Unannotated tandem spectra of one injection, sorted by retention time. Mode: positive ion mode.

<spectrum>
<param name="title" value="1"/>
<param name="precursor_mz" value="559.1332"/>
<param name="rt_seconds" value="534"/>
<mz>223.0666 559.1287</mz>
<intensity>3 100</intensity>
</spectrum>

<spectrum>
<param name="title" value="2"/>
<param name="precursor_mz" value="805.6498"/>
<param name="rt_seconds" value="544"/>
<mz>184.0735 185.0759 186.0767 522.3554 626.5862 750.5845</mz>
<intensity>100 10 4 4 10 9</intensity>
</spectrum>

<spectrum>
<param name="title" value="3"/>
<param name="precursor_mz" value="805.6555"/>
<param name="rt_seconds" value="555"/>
<mz>184.0731 185.0743 522.3552 626.5840 627.5895 750.5801 751.5794 802.6323</mz>
<intensity>100 9 6 9 6 16 5 5</intensity>
</spectrum>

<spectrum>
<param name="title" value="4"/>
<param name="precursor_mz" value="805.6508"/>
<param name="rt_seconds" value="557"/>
<mz>184.0732 185.0764 522.3521 626.5829 750.5773 751.5776 802.6335</mz>
<intensity>100 10 5 11 12 4 5</intensity>
</spectrum>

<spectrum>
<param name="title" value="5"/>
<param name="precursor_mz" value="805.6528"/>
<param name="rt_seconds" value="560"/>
<mz>146.9828 184.0732 185.0762 522.3493 626.5856 750.5794 751.5812 802.6233</mz>
<intensity>5 100 9 8 13 17 6 5</intensity>
</spectrum>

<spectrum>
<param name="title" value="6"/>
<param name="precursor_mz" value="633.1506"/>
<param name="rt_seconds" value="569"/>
<mz>226.9545 355.0685 356.0700 357.0677 633.1506</mz>
<intensity>3 2 2 4 100</intensity>
</spectrum>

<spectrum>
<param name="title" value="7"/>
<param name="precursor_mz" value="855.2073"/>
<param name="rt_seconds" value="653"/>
<mz>167.0539 223.0654 225.0398 285.0103 299.0607 355.0716 356.0699 357.0668 359.0317 360.0257 361.0249 429.0873 431.0831 855.2054</mz>
<intensity>2 3 2 3 4 6 4 3 4 2 2 3 2 100</intensity>
</spectrum>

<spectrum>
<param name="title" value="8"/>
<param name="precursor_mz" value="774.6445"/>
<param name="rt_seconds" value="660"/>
<mz>125.0010 184.0738 185.0788</mz>
<intensity>4 100 8</intensity>
</spectrum>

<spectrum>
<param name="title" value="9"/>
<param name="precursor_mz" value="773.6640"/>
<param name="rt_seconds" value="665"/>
<mz>184.0740 200.9500 517.4210 773.6573</mz>
<intensity>100 6 4 21</intensity>
</spectrum>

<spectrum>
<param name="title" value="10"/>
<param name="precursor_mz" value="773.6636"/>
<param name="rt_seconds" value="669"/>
<mz>125.0011 184.0735 185.0776 524.4760 545.4624 771.5187 771.6047 773.6647</mz>
<intensity>4 100 6 4 4 7 6 44</intensity>
</spectrum>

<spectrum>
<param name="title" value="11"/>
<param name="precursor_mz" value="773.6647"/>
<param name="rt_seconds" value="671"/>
<mz>125.0013 184.0744 226.9470 495.4348 523.4747 771.6110 773.6645</mz>
<intensity>5 100 4 6 7 6 44</intensity>
</spectrum>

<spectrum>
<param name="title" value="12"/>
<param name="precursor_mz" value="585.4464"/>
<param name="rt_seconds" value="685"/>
<mz>585.3956 585.4505</mz>
<intensity>5 100</intensity>
</spectrum>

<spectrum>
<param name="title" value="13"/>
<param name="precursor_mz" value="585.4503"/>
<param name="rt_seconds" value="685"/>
<mz>529.3826 585.4512</mz>
<intensity>5 100</intensity>
</spectrum>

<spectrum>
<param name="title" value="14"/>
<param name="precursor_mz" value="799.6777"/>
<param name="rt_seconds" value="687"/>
<mz>523.4723 545.4562 571.4745 737.5460 796.5550 796.6164 797.6342 799.6797</mz>
<intensity>5 3 4 4 4 6 5 100</intensity>
</spectrum>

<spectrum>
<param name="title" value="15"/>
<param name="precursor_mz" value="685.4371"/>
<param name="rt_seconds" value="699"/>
<mz>685.4357</mz>
<intensity>100</intensity>
</spectrum>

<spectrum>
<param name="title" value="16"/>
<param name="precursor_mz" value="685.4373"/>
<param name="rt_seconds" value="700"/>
<mz>685.2957 685.4370</mz>
<intensity>1 100</intensity>
</spectrum>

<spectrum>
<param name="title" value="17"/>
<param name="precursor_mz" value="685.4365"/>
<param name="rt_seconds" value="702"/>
<mz>685.4365</mz>
<intensity>100</intensity>
</spectrum>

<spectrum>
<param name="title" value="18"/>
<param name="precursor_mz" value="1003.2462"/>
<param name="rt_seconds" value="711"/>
<mz>223.0638 285.0151 299.0647 355.0701 356.0686 357.0650 359.0281 360.0323 361.0290 371.1014 373.0982 429.0884 430.0856 1003.2433</mz>
<intensity>4 5 7 26 15 12 7 8 9 10 7 4 8 100</intensity>
</spectrum>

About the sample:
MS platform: maXis
Run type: blank
Method: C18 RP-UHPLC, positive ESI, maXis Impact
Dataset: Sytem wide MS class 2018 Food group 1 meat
